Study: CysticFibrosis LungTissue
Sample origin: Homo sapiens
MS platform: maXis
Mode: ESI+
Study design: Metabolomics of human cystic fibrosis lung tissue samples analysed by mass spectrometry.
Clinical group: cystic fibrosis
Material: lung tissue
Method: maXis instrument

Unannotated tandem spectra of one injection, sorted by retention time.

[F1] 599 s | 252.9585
234.9526:100 198.9306:47 216.9400:45 252.9619:40 230.9306:18 235.9522:17 214.9179:15 232.9317:10 213.9242:9 218.9381:8 195.9142:8 200.9246:8 194.9094:8 172.9697:8

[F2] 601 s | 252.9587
234.9522:100 216.9411:36 198.9306:35 235.9537:22 236.9477:19 217.9433:13 163.9609:13 218.9412:12 221.9232:12 239.9395:11 230.9346:10 213.0117:10 184.9396:10 213.9158:8

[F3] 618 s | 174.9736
174.9743:100 156.9625:89 138.9542:64 133.9800:31 124.9722:20 142.9812:20 115.9683:16 163.9621:16 134.9442:13 136.9713:13 116.9515:13 106.9644:13 152.9596:12 145.9577:11

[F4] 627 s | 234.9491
234.9529:100 198.9284:36 216.9417:28 140.9178:22 199.9275:11 133.9083:10 213.9249:10 182.9421:9 180.9250:9 176.9376:8 202.9452:7 158.9257:7 186.9407:7 208.9162:7

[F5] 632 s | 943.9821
943.9931:100 667.6975:10 726.8618:10 679.2289:8 781.1960:8

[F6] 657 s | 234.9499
234.9528:100 216.9425:79 198.9275:44 199.9288:16 180.9221:16 158.9282:13 214.9250:13 200.9496:12 192.9611:12 232.9602:12 176.9270:11 231.9323:11 218.9323:10 167.9166:10

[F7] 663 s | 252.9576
234.9513:100 216.9419:56 198.9314:43 252.9568:25 235.9537:19 230.9318:19 236.9397:12 221.9239:10 163.9577:10 156.9750:8 185.9278:8 217.9461:8 200.9340:8 213.9255:7

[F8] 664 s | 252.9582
234.9516:100 216.9423:46 252.9587:31 198.9291:18 236.9455:14 200.9309:11 235.9514:11 221.9286:8 214.9165:7 158.9256:7 218.9291:6 232.9431:6 195.9123:6 167.9305:6

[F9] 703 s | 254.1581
234.9518:100 216.9419:53 254.1571:24 137.0458:23 198.9314:21 235.9527:15 213.9211:11 195.1145:11 248.9360:11 239.9293:10 195.9131:10 250.9491:9 221.9279:9 140.9201:9

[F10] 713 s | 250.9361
234.9485:100 216.9413:54 198.9300:43 137.0477:30 163.9610:25 200.9427:22 230.9297:20 165.0561:16 235.9496:15 203.0443:15 217.9393:14 232.9333:12 182.9305:11 152.0533:11

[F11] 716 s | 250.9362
234.9501:100 216.9405:45 198.9311:42 137.0466:21 239.9366:13 182.9400:12 199.9247:12 248.9430:11 235.9492:11 180.9312:9 158.9313:8 168.1122:8 214.9100:8 230.9300:8

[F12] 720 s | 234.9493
234.9516:100 198.9308:61 216.9413:58 180.9183:21 213.9219:15 222.9525:14 201.9480:12 222.9317:12 160.9075:11 211.0125:11 140.9169:11 208.9253:11 168.9283:10 200.9472:10

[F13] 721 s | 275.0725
234.9514:100 216.9429:53 198.9288:49 159.0290:35 252.9623:17 236.9489:17 235.9517:16 194.9100:12 257.9726:11 217.9360:10 232.9223:10 158.9281:10 199.9221:10 214.9192:9

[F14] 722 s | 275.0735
234.9529:100 159.0285:42 198.9299:36 252.9618:19 257.9673:18 216.9417:14 214.9181:10 232.9345:10 235.9505:10 180.9461:10 236.9531:10 218.9361:9 158.9299:9 270.9133:8

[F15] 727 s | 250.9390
234.9523:100 216.9413:49 137.0474:41 198.9306:31 208.9279:16 163.9584:14 239.9440:14 155.9214:13 146.9145:13 110.0303:12 212.9163:12 214.9167:12 217.9408:12 235.9533:11

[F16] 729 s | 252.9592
234.9518:100 216.9420:61 252.9596:33 198.9320:28 137.0465:19 230.9316:18 235.9468:16 232.9353:15 236.9489:15 172.9682:13 240.9392:13 203.9158:13 239.9345:13 209.9502:12

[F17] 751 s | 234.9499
234.9526:100 216.9410:72 198.9313:65 230.9292:34 200.9469:32 213.9205:28 158.9320:19 199.9315:16 161.9193:15 191.9423:15 185.9075:14 214.9155:14 232.9645:13 208.9260:13

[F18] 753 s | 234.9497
234.9528:100 198.9280:50 216.9400:46 200.9470:20 208.9190:14 230.9286:14 180.9236:13 176.8940:13 199.9297:13 204.9310:12 173.9341:12 212.9191:12 214.9136:11 154.9427:10

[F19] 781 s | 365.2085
185.1649:100 262.1405:60 365.2104:59 185.0918:52 157.0959:49 213.1594:36 284.1253:36 141.1015:27 356.2042:25 130.0824:25 147.1117:24 238.1188:24 333.1775:21 186.1679:21

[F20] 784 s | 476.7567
476.7584:100 110.0700:27 251.1565:19 223.1544:17 147.1110:13 166.0610:12 438.7833:12 258.1388:12 237.1313:11 459.2312:11 367.0523:10 361.3761:10 129.1018:9 456.8951:9

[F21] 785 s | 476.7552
476.7574:100 237.1340:11 258.1476:10 276.1603:10 299.9053:10 459.2099:9 110.0703:9 166.0629:9 427.2226:8 223.1558:8 209.1448:8 352.1935:8 227.0959:7 363.8144:7

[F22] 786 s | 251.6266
234.9518:100 216.9402:54 198.9318:26 213.9158:22 230.9334:17 172.9733:16 203.9198:14 169.1109:13 208.9450:12 217.9303:12 235.9557:11 236.9425:11 232.9293:11 218.9387:10

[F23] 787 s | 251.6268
234.9505:100 216.9412:30 235.9566:21 236.9567:17 198.9322:17 218.9471:13 227.9441:12 195.9173:10 212.9181:10 143.0819:8 207.0272:8 155.9291:8 163.9901:8 172.9647:8

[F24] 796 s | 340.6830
207.1144:100 235.1088:39 120.0814:36 144.0802:20 162.0867:17 189.0261:16 248.1661:15 251.9046:15 290.8926:14 130.0872:14 317.1329:13 259.0823:13 327.9098:13 298.9081:13

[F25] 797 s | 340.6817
207.1132:100 235.1099:35 120.0782:34 259.0820:32 189.0273:22 208.1200:18 130.0874:18 162.0928:17 191.0199:16 248.1611:16 155.0457:15 224.1367:14 258.9053:13 260.9144:12

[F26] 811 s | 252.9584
234.9509:100 198.9323:37 216.9376:22 214.9177:15 239.9336:14 194.9106:14 235.9511:13 163.9629:11 217.9438:10 137.0487:10 212.9216:10 213.9232:10 236.9432:9 145.9485:9

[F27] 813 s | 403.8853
380.1961:100 237.1359:98 129.1025:65 371.1913:59 397.8845:48 220.1084:46 350.2210:43 166.0605:41 339.1848:41 380.6987:41 110.0708:37 118.0843:35 209.1398:32 381.2042:31

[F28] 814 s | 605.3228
605.3276:100 237.1360:21 166.0606:10 240.1347:10 223.1543:8 356.1462:7 199.1171:7 220.1081:6 350.2173:6 209.1421:6 168.0786:5 129.1030:5 167.0681:5 181.0993:5

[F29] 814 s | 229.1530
173.0813:100 116.0723:40 229.1567:40 194.9126:27 144.1062:25 212.9213:18 85.0291:15 214.9569:15 184.9310:13 183.9455:13 203.9296:13 199.9681:12 214.9365:12 173.9332:12

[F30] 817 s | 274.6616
234.9517:100 216.9377:32 198.9315:30 257.9734:28 235.9500:17 180.9484:16 213.9178:14 214.9119:14 252.9653:13 230.9276:12 236.9512:11 217.9373:11 212.9162:10 134.9419:9

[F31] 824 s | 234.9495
198.9290:100 216.9400:86 194.9118:25 180.9220:25 232.9419:25 186.9278:20 191.9404:18 211.9333:18 158.9308:17 203.9373:16 176.9334:14 157.9565:14 97.9931:13 178.8793:13

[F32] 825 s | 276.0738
234.9511:100 216.9420:43 198.9316:23 257.9662:19 252.9559:18 235.9503:16 239.9525:12 212.9219:10 218.9353:9 236.9429:9 180.9452:9 214.9198:9 194.9048:7 276.0699:6

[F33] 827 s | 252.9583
234.9501:100 216.9398:68 198.9311:52 252.9594:20 239.9323:15 232.9310:14 248.9444:13 214.9156:13 158.9276:12 156.9758:10 186.9389:9 236.9467:9 168.9289:9 180.9163:9

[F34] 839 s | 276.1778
234.9525:100 216.9420:62 252.9668:36 257.9680:30 198.9303:25 235.9535:13 218.9416:11 134.9409:10 198.9585:10 248.9388:9 194.9118:9 180.9479:8 228.9266:8 217.9440:8

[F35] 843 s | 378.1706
378.1747:100 360.1678:20 336.8841:11 329.8914:10 320.8776:9 270.9254:8 328.8766:7 216.1102:7 311.8854:7 357.8686:6 291.9065:6 308.9109:6 259.0870:6 332.8707:6

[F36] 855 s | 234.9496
234.9520:100 198.9308:56 216.9408:47 208.9244:15 191.9448:15 140.9142:13 193.9408:12 158.9319:12 209.9517:12 173.9319:11 186.9308:10 213.9230:10 214.9153:10 217.9375:10

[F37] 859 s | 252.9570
234.9503:100 216.9414:42 252.9594:30 198.9309:30 230.9274:18 236.9459:16 158.9268:13 232.9277:11 199.9320:10 235.9508:10 217.9364:10 183.9143:9 218.9329:8 201.9418:8

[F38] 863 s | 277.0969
234.9505:100 216.9402:56 198.9321:41 257.9685:24 180.9474:15 252.9591:13 213.9235:11 236.9483:11 192.9028:10 199.9315:10 217.9414:10 201.9211:9 231.9371:9 134.9380:8

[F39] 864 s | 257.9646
234.9507:100 198.9290:56 216.9432:45 199.9268:24 257.9642:21 214.9161:20 158.9315:19 252.9560:18 200.9253:14 180.9219:14 140.9155:14 219.9439:14 106.9688:12 253.9561:11

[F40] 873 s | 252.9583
234.9512:100 216.9405:37 252.9602:37 198.9316:33 212.9185:12 217.9373:12 236.9405:11 232.9318:11 214.9208:11 239.9380:10 226.9308:9 235.9530:9 174.9812:9 221.9181:8

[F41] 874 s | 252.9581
234.9514:100 198.9307:65 216.9411:48 252.9599:30 235.9503:15 236.9485:12 239.9317:11 200.9220:10 213.9255:10 217.9363:9 221.9245:7 208.9261:7 185.0650:7 158.9285:7

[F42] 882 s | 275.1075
234.9520:100 216.9408:69 198.9297:38 235.9505:25 217.9405:24 252.9635:19 232.9357:17 180.9491:14 158.9243:12 200.9235:9 270.9725:9 257.9608:9 228.9391:7 194.0195:7

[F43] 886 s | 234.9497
234.9519:100 198.9298:65 216.9415:62 200.9466:22 208.9289:18 164.9232:16 152.9518:14 186.9312:14 218.9292:12 173.9270:12 179.9551:12 176.8958:11 203.9066:11 182.9390:11

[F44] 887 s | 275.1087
275.1102:100 234.9515:47 216.9415:22 198.9313:19 235.9529:7 152.9536:6 217.1055:5 257.9657:5 199.9369:4 252.9639:4 230.9321:4 263.9253:4 180.9532:3 217.9384:3

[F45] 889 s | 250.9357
234.9517:100 216.9395:62 198.9301:54 154.9582:29 235.9498:28 212.9185:15 182.9357:14 204.0034:13 230.9324:13 236.9572:12 191.9439:11 164.9282:11 207.0427:9 174.9285:9

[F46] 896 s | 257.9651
234.9517:100 158.9288:40 198.9298:36 216.9394:32 257.9657:26 252.9641:26 194.9134:19 180.9240:17 214.9159:16 236.9469:16 143.9848:16 173.9321:14 220.9286:14 230.9265:13

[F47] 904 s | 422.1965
422.1965:100 336.8958:13 404.1993:12 350.8645:12 261.1325:10 130.1126:10 319.1418:10 262.8832:9 390.9155:9 356.8559:9 133.0820:8 332.8929:8 327.8238:8 412.1843:8

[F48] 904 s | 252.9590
234.9523:100 216.9422:64 198.9315:34 252.9624:27 213.9236:15 217.9368:14 203.9149:11 232.9329:11 221.9281:11 133.9151:11 214.9139:9 230.9317:9 195.9116:9 172.9438:9

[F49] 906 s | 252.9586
234.9501:100 216.9404:68 252.9547:46 198.9305:36 236.9526:31 214.9182:15 221.9244:14 230.9334:10 146.9619:10 180.9219:10 213.9304:10 165.9154:9 194.9109:9 148.0374:9

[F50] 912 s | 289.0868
289.0907:100 261.0560:12 231.0843:10 239.9437:10 213.9147:9 120.0796:7 174.0188:7 228.8913:7 286.9245:6 279.0640:6 237.8755:6 217.0667:6 226.0371:6 150.9225:6

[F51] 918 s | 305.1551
305.1583:100 263.9066:31 245.8981:11 281.9180:9 282.9097:6 113.0098:6 240.8936:6 286.9264:6 217.1080:5 265.1252:5 187.0816:5 264.9091:5 177.0705:5 208.8996:5

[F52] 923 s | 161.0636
161.0651:100 139.0528:31 133.9816:24 124.9759:16 126.0459:15 142.9863:14 106.9671:8 148.0599:8 136.9494:8 117.9472:8 127.9427:8 98.9733:7 116.9332:7 120.9328:6

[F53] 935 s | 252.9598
234.9522:100 198.9304:42 216.9408:37 230.9339:20 252.9585:19 239.9322:18 214.9224:15 213.9246:14 236.9401:13 195.9112:12 218.9416:12 235.9538:12 163.9674:12 158.9305:11

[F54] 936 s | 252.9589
234.9503:100 216.9402:48 198.9277:39 252.9588:21 230.9305:18 232.9323:18 235.9490:17 239.9415:16 185.9093:15 163.9662:13 156.9687:12 194.9049:11 231.9444:11 140.9132:10

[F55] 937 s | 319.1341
319.1373:100 261.1292:13 260.9123:6 317.0853:6 180.9489:6 250.8490:6 290.8947:6 262.9156:5 258.8938:5 275.8993:5 205.9304:4 246.8752:4 184.9503:4 262.1298:4

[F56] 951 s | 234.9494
234.9504:100 216.9411:63 198.9314:51 191.9443:24 200.9443:19 203.9395:15 155.9180:15 158.9240:15 164.9234:14 182.9377:13 152.9490:12 199.9249:12 212.9654:12 208.9250:11

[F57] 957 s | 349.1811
349.1854:100 329.8795:16 310.9054:13 339.8764:12 288.8900:10 300.9019:9 276.7849:8 321.6935:8 176.1087:8 303.9514:8 320.8820:8 330.8838:8 227.0744:8 220.8856:8

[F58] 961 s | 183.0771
183.0793:100 124.9736:33 161.0649:32 142.9860:29 133.9788:27 141.9566:19 163.9651:16 136.9506:14 138.9721:13 134.9445:13 154.9597:13 162.9448:13 115.9704:12 134.9813:12

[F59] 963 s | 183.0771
183.0789:100 133.9797:15 141.9561:11 139.0497:11 115.9651:10 142.9809:8 124.9734:7 97.9689:7 140.9736:7 161.0646:6 163.9637:6 106.9627:6 156.9737:5 166.9631:5

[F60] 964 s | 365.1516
323.8859:100 315.8604:62 305.8589:56 294.9190:51 306.8648:51 320.8880:49 328.1942:48 140.1057:48 233.0704:48 300.8678:42 289.0061:40 362.9298:39 280.1786:38 302.9018:38
